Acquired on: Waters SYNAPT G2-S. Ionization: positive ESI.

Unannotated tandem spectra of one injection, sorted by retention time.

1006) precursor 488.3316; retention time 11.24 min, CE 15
[199.799 46]
[246.204 63]
[278.862 100]
[286.095 55]
[337.756 51]
[370.324 74]
[378.903 53]
[383.351 49]
[415.186 52]
[429.978 55]
[444.238 80]
[445.282 48]
[479.143 59]
[488.333 95]

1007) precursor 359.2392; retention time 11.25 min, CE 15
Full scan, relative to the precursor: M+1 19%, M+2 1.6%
[184.891 6]
[186.951 9]
[213.007 9]
[224.972 7]
[229.743 8]
[245.734 9]
[261.081 11]
[288.325 7]
[307.057 8]
[317.245 7]
[340.961 10]
[346.926 8]
[352.908 7]
[359.241 100]

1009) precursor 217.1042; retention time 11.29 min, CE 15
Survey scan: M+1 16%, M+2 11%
[118.917 44]
[119.053 58]
[121.064 40]
[129.070 88]
[135.053 65]
[135.083 37]
[136.928 49]
[146.079 49]
[147.057 35]
[149.060 65]
[155.084 42]
[173.027 40]
[180.086 44]
[201.096 100]

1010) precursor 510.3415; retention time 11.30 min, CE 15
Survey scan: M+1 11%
[112.894 70]
[130.932 80]
[170.024 50]
[216.823 50]
[259.060 60]
[298.744 53]
[315.199 77]
[349.094 100]

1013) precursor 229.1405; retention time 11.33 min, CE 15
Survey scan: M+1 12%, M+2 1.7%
[126.130 26]
[141.050 15]
[147.047 26]
[149.117 66]
[151.041 18]
[155.003 16]
[180.984 17]
[186.870 15]
[200.136 19]
[200.214 27]
[202.158 30]
[223.994 58]
[229.138 100]
[229.144 76]

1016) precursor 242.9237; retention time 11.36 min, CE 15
[128.062 91]
[148.090 100]
[157.088 56]
[172.112 76]
[176.033 79]
[213.115 62]
[219.179 71]
[223.268 85]
[227.125 62]
[233.875 56]

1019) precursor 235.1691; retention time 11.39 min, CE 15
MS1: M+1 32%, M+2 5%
[105.003 100]
[107.087 60]
[124.046 79]
[129.021 94]
[130.883 61]
[131.060 88]
[135.078 82]
[148.093 76]
[153.027 73]
[155.002 67]
[178.902 67]
[179.134 58]
[229.935 61]
[235.167 64]

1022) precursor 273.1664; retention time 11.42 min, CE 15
[104.049 80]
[148.115 89]
[161.093 43]
[175.077 43]
[185.888 77]
[188.080 43]
[217.038 89]
[256.200 100]
[273.165 97]

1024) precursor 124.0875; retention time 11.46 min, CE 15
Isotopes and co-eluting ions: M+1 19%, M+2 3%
[105.894 46]
[108.972 30]
[117.149 40]
[119.842 100]
[124.089 44]

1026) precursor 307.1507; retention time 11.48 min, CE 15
[108.044 47]
[112.014 5]
[113.059 6]
[124.053 6]
[144.057 5]
[153.017 8]
[154.063 12]
[156.078 100]
[172.047 11]
[173.056 10]
[230.079 14]
[245.106 15]
[256.144 5]
[283.852 5]

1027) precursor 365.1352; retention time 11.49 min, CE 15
[114.998 38]
[195.247 100]
[207.036 54]
[325.984 41]
[327.319 38]
[341.174 36]

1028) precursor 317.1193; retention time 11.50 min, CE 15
[147.050 71]
[181.888 66]
[215.066 59]
[317.117 78]
[317.123 100]

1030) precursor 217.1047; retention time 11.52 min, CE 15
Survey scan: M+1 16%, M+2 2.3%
[100.108 41]
[118.130 100]
[118.851 44]
[121.952 80]
[129.005 76]
[133.101 50]
[156.092 44]
[156.832 93]
[161.044 41]
[174.106 93]
[180.915 63]
[184.795 76]
[201.099 57]
[215.056 65]

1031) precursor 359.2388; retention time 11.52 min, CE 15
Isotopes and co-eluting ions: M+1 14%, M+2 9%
[124.083 10]
[129.896 10]
[180.170 9]
[219.136 10]
[227.125 16]
[249.759 13]
[280.860 8]
[293.075 11]
[315.127 10]
[319.183 11]
[326.963 9]
[333.067 10]
[353.424 10]
[359.239 100]

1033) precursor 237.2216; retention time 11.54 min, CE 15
[109.077 46]
[149.084 80]
[151.075 60]
[156.098 89]
[164.903 40]
[207.118 71]
[224.106 100]

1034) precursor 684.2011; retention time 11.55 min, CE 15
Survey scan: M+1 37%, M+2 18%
[149.042 22]
[221.085 49]
[266.993 27]
[281.052 18]
[324.988 27]
[341.017 100]
[342.016 43]
[355.067 24]
[384.953 22]
[412.242 19]
[422.884 19]
[429.083 42]
[429.094 18]
[430.084 36]

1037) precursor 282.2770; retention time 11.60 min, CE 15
[109.062 36]
[114.094 69]
[118.979 52]
[119.074 100]
[121.105 64]
[134.097 52]
[147.028 69]
[148.093 43]
[149.130 57]
[225.146 45]
[241.143 38]
[250.079 52]
[267.081 43]

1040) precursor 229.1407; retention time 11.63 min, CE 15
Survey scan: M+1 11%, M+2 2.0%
[118.052 6]
[130.088 7]
[130.121 7]
[135.081 6]
[147.010 7]
[151.039 9]
[152.040 9]
[188.104 6]
[189.111 20]
[210.760 9]
[212.105 10]
[214.991 6]
[216.163 8]
[229.143 100]

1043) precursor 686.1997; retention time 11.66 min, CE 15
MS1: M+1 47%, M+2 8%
[114.068 62]
[151.041 48]
[209.029 63]
[273.787 47]
[341.009 64]
[341.020 91]
[342.010 47]
[342.020 100]
[343.009 61]
[343.022 60]
[355.069 57]
[356.070 55]
[431.081 49]
[432.087 61]

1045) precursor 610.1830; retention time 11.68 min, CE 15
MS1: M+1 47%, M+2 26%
[221.084 37]
[222.086 17]
[259.936 13]
[266.996 48]
[268.000 21]
[268.994 13]
[281.051 44]
[355.070 100]
[356.068 28]
[357.064 15]
[383.248 12]
[400.978 13]
[401.983 17]
[500.279 14]

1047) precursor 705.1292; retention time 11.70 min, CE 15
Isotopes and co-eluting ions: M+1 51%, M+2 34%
[106.947 15]
[169.046 11]
[216.838 14]
[226.012 12]
[233.096 20]
[242.926 22]
[248.868 11]
[373.129 12]
[510.209 12]
[536.116 14]
[562.144 14]
[616.308 13]
[668.780 13]
[705.120 100]

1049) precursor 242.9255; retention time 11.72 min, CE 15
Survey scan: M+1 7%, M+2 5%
[140.051 76]
[144.053 64]
[163.008 88]
[165.069 64]
[172.086 60]
[174.970 84]
[202.131 100]
[212.035 100]
[223.068 72]

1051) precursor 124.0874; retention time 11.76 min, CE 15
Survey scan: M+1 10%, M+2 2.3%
[124.087 100]

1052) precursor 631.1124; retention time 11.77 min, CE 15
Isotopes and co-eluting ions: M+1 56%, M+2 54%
[108.037 12]
[163.204 7]
[174.937 11]
[216.833 9]
[232.803 7]
[234.206 20]
[250.885 7]
[309.102 9]
[358.867 8]
[394.889 7]
[440.395 11]
[568.404 7]
[591.437 16]
[631.110 100]

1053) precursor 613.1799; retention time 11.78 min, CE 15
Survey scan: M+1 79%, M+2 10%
[147.065 26]
[148.072 19]
[221.083 24]
[250.875 25]
[281.050 20]
[291.944 31]
[300.071 19]
[320.088 19]
[328.959 20]
[355.069 49]
[356.073 30]
[357.066 100]
[401.984 21]
[402.976 32]

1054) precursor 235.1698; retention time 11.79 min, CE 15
[121.086 65]
[131.043 100]
[134.897 56]
[136.038 47]
[137.058 46]
[137.064 75]
[165.095 74]
[194.021 74]
[206.093 62]
[223.097 47]
[235.167 50]

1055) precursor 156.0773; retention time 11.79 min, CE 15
[156.076 100]

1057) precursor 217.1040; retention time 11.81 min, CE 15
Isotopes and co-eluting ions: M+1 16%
[101.017 100]
[109.980 93]
[112.901 44]
[138.051 66]
[138.886 54]
[147.080 49]
[172.988 61]
[173.103 44]
[185.932 46]
[189.114 46]
[196.075 59]
[202.165 51]
[211.097 73]
[211.193 49]

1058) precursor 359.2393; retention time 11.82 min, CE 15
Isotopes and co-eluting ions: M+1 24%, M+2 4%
[132.103 22]
[195.014 15]
[216.081 15]
[256.958 15]
[262.847 34]
[272.868 42]
[306.125 19]
[308.297 17]
[319.724 17]
[332.922 16]
[338.742 29]
[340.813 17]
[353.425 16]
[359.240 100]

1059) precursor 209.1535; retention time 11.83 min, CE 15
[123.045 67]
[137.057 52]
[151.040 79]
[166.099 67]
[194.075 100]
[194.093 49]
[205.225 61]

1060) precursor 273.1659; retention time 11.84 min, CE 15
[126.967 28]
[145.066 32]
[148.079 36]
[150.128 28]
[173.029 100]
[176.959 30]
[182.842 32]
[197.939 49]
[228.129 45]
[241.932 38]
[255.169 36]
[270.310 30]
[273.164 97]

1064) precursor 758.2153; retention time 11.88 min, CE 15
[207.029 50]
[216.835 33]
[255.874 38]
[266.991 35]
[281.047 100]
[306.345 38]
[341.016 48]
[347.388 38]
[367.372 31]
[421.205 37]
[429.088 35]
[452.670 33]
[547.840 44]
[586.642 31]

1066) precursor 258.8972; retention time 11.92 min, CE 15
[118.917 69]
[133.074 57]
[173.103 45]
[174.879 91]
[201.104 100]
[218.014 76]

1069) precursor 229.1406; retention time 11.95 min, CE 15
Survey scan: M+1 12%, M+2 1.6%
[112.000 21]
[151.034 12]
[158.048 14]
[164.092 14]
[171.189 12]
[180.782 18]
[203.122 16]
[223.066 27]
[229.139 100]

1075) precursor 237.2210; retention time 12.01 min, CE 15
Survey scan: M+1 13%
[106.962 32]
[133.064 100]
[135.090 40]
[151.937 35]
[160.137 65]
[163.969 42]
[216.843 26]
[222.784 31]
[222.911 32]

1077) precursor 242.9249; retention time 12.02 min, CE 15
[110.085 97]
[133.072 58]
[144.992 100]
[146.081 73]
[159.102 54]
[173.081 70]
[218.124 76]
[230.078 67]
[231.025 42]

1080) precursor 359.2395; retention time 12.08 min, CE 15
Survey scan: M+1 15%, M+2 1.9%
[177.940 55]
[181.137 23]
[199.880 23]
[220.908 36]
[227.918 20]
[229.758 20]
[245.032 21]
[261.882 22]
[269.795 25]
[271.199 33]
[277.320 21]
[303.905 20]
[346.672 28]
[359.239 100]

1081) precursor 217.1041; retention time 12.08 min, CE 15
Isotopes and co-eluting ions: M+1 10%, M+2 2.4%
[102.030 86]
[108.057 41]
[127.007 82]
[129.026 59]
[131.015 41]
[133.025 31]
[134.941 41]
[141.068 35]
[147.058 55]
[158.054 39]
[159.095 29]
[167.035 39]
[191.129 53]
[210.237 100]

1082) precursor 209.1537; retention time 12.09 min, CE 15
[155.843 61]
[170.814 67]
[179.101 77]
[209.152 100]

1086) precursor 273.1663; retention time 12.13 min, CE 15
[108.060 58]
[118.884 65]
[120.893 70]
[149.177 58]
[152.838 58]
[155.042 63]
[179.020 79]
[191.998 47]
[229.267 58]
[240.956 68]
[251.227 51]
[252.733 51]
[253.061 100]
[273.165 68]

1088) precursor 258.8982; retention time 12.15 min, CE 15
[141.080 86]
[160.064 69]
[172.111 40]
[175.097 28]
[190.076 26]
[198.032 72]
[213.910 41]
[216.147 31]
[219.172 34]
[249.256 100]

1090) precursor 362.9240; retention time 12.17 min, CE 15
[184.887 77]
[220.110 100]
[225.938 82]
[253.143 86]
[320.227 68]

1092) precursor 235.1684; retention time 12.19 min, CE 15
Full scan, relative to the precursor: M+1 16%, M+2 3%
[123.046 70]
[135.007 84]
[136.057 59]
[146.917 57]
[152.876 100]
[155.001 73]
[156.065 70]
[163.076 59]
[164.125 95]
[169.200 70]
[177.919 62]
[198.016 100]
[204.091 84]
[228.113 81]

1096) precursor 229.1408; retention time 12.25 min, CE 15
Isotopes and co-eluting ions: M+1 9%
[122.903 7]
[129.012 9]
[132.118 8]
[133.084 20]
[146.073 11]
[148.975 11]
[149.084 9]
[151.038 29]
[180.220 14]
[213.111 13]
[224.798 7]
[226.825 7]
[229.138 100]
[229.144 25]

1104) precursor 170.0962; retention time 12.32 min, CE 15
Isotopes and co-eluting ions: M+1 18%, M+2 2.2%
[128.062 46]
[131.074 34]
[144.083 41]
[144.094 49]
[152.064 71]
[159.106 100]
[170.099 83]

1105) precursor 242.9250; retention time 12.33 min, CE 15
[118.054 100]
[124.087 33]
[125.072 86]
[135.061 44]
[161.093 52]
[174.133 79]
[183.029 51]
[188.004 33]
[188.127 72]
[199.123 54]
[229.250 26]

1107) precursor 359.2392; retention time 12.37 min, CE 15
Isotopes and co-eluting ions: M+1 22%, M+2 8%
[173.095 6]
[185.972 6]
[191.160 5]
[199.880 5]
[207.099 5]
[219.081 5]
[227.063 6]
[232.058 12]
[236.138 5]
[240.270 5]
[255.075 16]
[270.036 5]
[359.236 100]

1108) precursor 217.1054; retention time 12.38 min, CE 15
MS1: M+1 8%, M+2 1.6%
[128.062 100]
[129.069 40]
[136.022 42]
[137.027 55]
[144.094 53]
[145.086 68]
[151.035 43]
[156.095 66]
[159.025 49]
[160.087 70]
[162.070 40]
[178.137 38]
[201.079 43]
[217.105 83]

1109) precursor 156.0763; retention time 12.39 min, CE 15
[113.108 100]
[124.050 76]

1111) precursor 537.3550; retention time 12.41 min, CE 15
[102.043 45]
[135.004 49]
[144.092 74]
[150.022 32]
[200.860 100]
[224.032 49]
[248.887 64]
[282.048 38]
[282.057 51]
[320.951 77]
[351.078 60]
[380.274 34]
[415.033 72]
[523.239 72]

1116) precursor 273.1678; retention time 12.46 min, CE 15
[130.888 35]
[142.081 62]
[144.057 38]
[176.017 45]
[183.852 48]
[190.099 40]
[257.236 100]
[258.222 58]
[273.168 67]

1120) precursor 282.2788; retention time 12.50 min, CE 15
[118.068 100]
[120.865 60]
[135.101 49]
[145.079 45]
[160.990 85]
[163.087 43]
[181.125 87]
[203.055 40]
[211.098 43]
[214.830 51]
[215.117 55]
[231.159 83]
[243.088 53]
[277.124 55]

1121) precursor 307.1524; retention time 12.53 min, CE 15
[108.043 18]
[115.010 4]
[124.054 14]
[127.052 6]
[140.046 10]
[141.053 18]
[154.060 13]
[155.071 7]
[156.079 100]
[165.070 5]
[201.799 5]
[218.019 6]
[245.089 4]
[307.153 5]

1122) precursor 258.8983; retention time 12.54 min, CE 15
[134.095 100]
[135.047 69]
[157.075 43]
[171.097 43]
[189.154 48]
[201.112 43]

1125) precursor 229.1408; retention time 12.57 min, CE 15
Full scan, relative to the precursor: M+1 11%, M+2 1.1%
[103.981 13]
[121.078 8]
[137.108 15]
[144.986 7]
[157.086 8]
[164.145 13]
[174.128 27]
[175.105 14]
[190.082 11]
[200.197 9]
[213.061 12]
[215.056 14]
[215.107 7]
[229.142 100]

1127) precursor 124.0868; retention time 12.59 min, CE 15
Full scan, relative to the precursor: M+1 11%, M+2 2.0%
[122.534 100]
[124.084 84]

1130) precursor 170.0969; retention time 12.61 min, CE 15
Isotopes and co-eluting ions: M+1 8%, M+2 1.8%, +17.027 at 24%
[103.125 49]
[109.121 35]
[109.889 30]
[128.064 35]
[128.917 78]
[133.855 24]
[140.030 40]
[141.069 51]
[146.155 51]
[152.064 29]
[161.150 27]
[166.869 30]
[168.208 36]
[170.094 100]

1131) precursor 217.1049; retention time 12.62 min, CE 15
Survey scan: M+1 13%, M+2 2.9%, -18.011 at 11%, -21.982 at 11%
[106.062 54]
[123.013 57]
[144.085 51]
[145.085 54]
[156.062 100]
[162.068 57]
[178.888 49]

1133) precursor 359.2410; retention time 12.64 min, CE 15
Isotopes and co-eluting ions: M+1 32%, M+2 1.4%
[126.966 8]
[156.149 64]
[158.966 6]
[195.030 7]
[239.001 7]
[245.113 14]
[272.174 6]
[292.025 6]
[303.173 14]
[332.329 9]
[342.989 7]
[349.190 7]
[352.274 7]
[359.238 100]

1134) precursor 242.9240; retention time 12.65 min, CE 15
[107.084 57]
[118.052 54]
[120.062 41]
[146.084 75]
[166.017 68]
[182.070 70]
[185.097 43]
[187.084 100]
[235.024 51]

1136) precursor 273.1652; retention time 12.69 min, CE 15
[105.965 57]
[114.898 52]
[136.074 94]
[136.967 91]
[144.065 59]
[144.934 72]
[155.086 52]
[180.996 100]
[199.070 83]
[224.222 89]
[240.110 93]
[242.167 78]
[255.067 54]
[255.979 59]

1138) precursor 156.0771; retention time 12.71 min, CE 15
[124.030 53]
[127.053 91]
[141.051 58]
[143.074 100]

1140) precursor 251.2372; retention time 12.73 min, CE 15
[121.103 100]
[122.105 40]
[141.070 52]
[151.006 49]
[152.180 46]
[156.988 75]
[170.976 22]
[181.086 28]
[192.124 28]
[217.051 36]
[225.113 37]
[225.147 43]
[245.106 51]

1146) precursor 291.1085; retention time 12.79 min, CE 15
[112.994 42]
[124.980 42]
[134.097 49]
[137.059 87]
[144.993 47]
[160.912 51]
[169.061 42]
[190.074 49]
[198.127 100]
[199.030 58]
[229.035 42]
[230.197 42]
[251.044 49]
[251.122 91]

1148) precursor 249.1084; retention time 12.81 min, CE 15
[111.111 100]
[116.030 48]
[140.958 58]
[144.057 54]
[164.108 46]
[172.859 42]
[178.788 52]
[182.091 64]
[192.905 42]
[207.045 54]
[215.973 40]
[219.019 58]
[226.157 78]
[229.858 60]

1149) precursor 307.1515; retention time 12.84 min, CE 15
[108.044 26]
[108.048 24]
[141.054 17]
[145.064 16]
[154.060 14]
[156.012 21]
[156.077 100]
[172.077 8]
[173.055 6]
[173.060 9]
[218.027 6]
[230.080 7]
[245.103 49]
[266.022 7]

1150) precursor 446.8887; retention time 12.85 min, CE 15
[106.952 28]
[184.888 26]
[197.229 26]
[242.927 100]
[311.073 53]
[391.277 40]

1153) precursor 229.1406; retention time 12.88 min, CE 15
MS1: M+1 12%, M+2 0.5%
[124.996 12]
[132.056 11]
[147.993 9]
[151.038 7]
[164.081 17]
[172.048 7]
[172.961 14]
[173.062 14]
[181.926 11]
[185.084 9]
[213.051 7]
[214.118 7]
[226.078 12]
[229.141 100]

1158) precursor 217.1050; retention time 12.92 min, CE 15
[100.936 71]
[119.084 52]
[128.877 58]
[130.063 100]
[135.083 75]
[149.059 54]
[157.826 56]
[169.154 85]
[175.948 63]
[177.092 52]
[183.090 62]
[184.173 52]
[197.160 58]
[217.104 56]

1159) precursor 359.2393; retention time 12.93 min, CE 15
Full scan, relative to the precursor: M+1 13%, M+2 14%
[147.074 10]
[181.019 14]
[182.178 9]
[190.183 11]
[203.037 11]
[250.164 8]
[262.199 13]
[267.188 13]
[268.299 8]
[328.963 10]
[331.186 11]
[334.009 8]
[355.963 8]
[359.239 100]

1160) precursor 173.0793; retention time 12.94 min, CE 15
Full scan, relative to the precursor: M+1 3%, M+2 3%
[118.068 33]
[134.119 49]
[144.081 100]
[149.022 21]

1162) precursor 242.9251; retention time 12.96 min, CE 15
[106.059 34]
[145.058 70]
[146.029 37]
[165.025 93]
[168.034 100]
[173.058 61]
[226.084 61]
[226.097 51]

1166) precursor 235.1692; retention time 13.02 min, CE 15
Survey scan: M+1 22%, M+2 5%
[100.991 68]
[111.080 56]
[116.066 59]
[137.062 76]
[148.078 94]
[161.012 44]
[183.036 100]
[184.087 88]
[191.166 65]
[202.158 41]

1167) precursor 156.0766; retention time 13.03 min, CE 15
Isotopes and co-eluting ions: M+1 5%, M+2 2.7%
[127.053 100]

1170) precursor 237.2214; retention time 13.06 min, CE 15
[125.847 73]
[128.112 59]
[142.895 57]
[155.046 49]
[161.045 71]
[165.824 71]
[173.078 47]
[181.125 100]
[184.157 92]
[186.204 49]
[191.928 86]
[191.997 79]
[222.972 71]
[234.253 47]

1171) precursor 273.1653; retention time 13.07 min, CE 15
[101.135 58]
[115.054 58]
[128.841 45]
[132.083 97]
[146.072 100]
[153.019 55]
[178.086 45]
[241.049 73]
[260.881 94]

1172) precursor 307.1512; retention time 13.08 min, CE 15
[108.045 53]
[111.040 9]
[118.052 15]
[124.023 7]
[154.060 32]
[154.064 11]
[156.008 14]
[156.013 12]
[156.078 100]
[173.061 20]
[209.095 8]
[225.042 7]
[245.103 9]
[247.122 7]

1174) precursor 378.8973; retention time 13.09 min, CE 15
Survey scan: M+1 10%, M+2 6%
[174.034 49]
[209.047 44]
[217.054 67]
[225.041 65]
[228.924 100]
[236.124 74]
[247.028 47]
[298.969 42]

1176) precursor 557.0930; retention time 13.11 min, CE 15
[160.149 44]
[163.038 48]
[205.004 60]
[319.782 47]
[327.934 100]
[336.287 43]
[347.189 50]
[367.440 44]
[389.438 52]
[445.143 64]
[445.172 47]
[499.391 60]
[543.993 47]
[557.093 65]

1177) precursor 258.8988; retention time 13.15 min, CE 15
[110.097 57]
[126.016 40]
[174.111 36]
[187.060 51]
[189.022 45]
[192.940 32]
[197.149 100]
[247.120 38]

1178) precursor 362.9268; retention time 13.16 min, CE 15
[107.978 32]
[167.028 36]
[184.992 29]
[208.037 27]
[220.069 52]
[235.063 19]
[242.791 100]
[264.068 40]
[302.089 21]
[346.359 33]

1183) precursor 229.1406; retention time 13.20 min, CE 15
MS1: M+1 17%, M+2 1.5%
[120.082 41]
[148.083 37]
[148.087 100]
[149.026 37]
[151.087 31]
[155.062 41]
[158.100 38]
[172.089 47]
[173.106 45]
[175.116 40]
[176.136 37]
[189.021 48]
[198.254 29]
[229.140 52]

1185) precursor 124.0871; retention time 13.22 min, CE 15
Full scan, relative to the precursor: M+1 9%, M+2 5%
[124.087 100]

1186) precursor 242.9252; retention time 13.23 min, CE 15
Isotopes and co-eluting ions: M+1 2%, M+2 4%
[124.088 100]
[189.801 37]
[198.103 31]
[201.095 42]
[229.181 36]

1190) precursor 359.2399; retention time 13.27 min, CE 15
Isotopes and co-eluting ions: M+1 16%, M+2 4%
[105.070 9]
[146.025 8]
[181.016 11]
[184.077 19]
[186.924 17]
[187.132 10]
[227.091 21]
[265.920 7]
[279.121 17]
[320.060 7]
[326.907 11]
[332.407 13]
[344.296 19]
[359.240 100]

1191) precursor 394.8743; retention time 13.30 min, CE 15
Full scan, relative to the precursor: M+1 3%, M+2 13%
[133.074 49]
[186.016 61]
[189.115 53]
[191.925 28]
[220.906 26]
[236.000 51]
[251.744 79]
[255.117 25]
[261.107 100]
[271.164 40]
[329.074 40]
[349.233 32]
[353.047 26]

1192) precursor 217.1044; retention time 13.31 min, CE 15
[134.032 100]
[149.061 48]
[161.093 58]
[165.022 35]
[172.085 55]
[175.093 70]
[175.114 45]
[176.081 95]
[177.092 55]
[189.062 52]

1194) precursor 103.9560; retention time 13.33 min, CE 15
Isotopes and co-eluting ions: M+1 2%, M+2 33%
[103.645 100]

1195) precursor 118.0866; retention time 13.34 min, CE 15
[118.087 100]

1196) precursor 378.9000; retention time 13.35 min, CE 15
[124.085 97]
[176.062 59]
[184.081 97]
[185.112 52]
[212.785 72]
[219.020 66]
[230.135 76]
[242.140 100]
[255.123 72]
[311.079 86]
[319.166 86]
[321.142 66]
[337.192 100]
[361.701 55]

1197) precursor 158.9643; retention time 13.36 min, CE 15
[143.065 95]
[143.075 100]
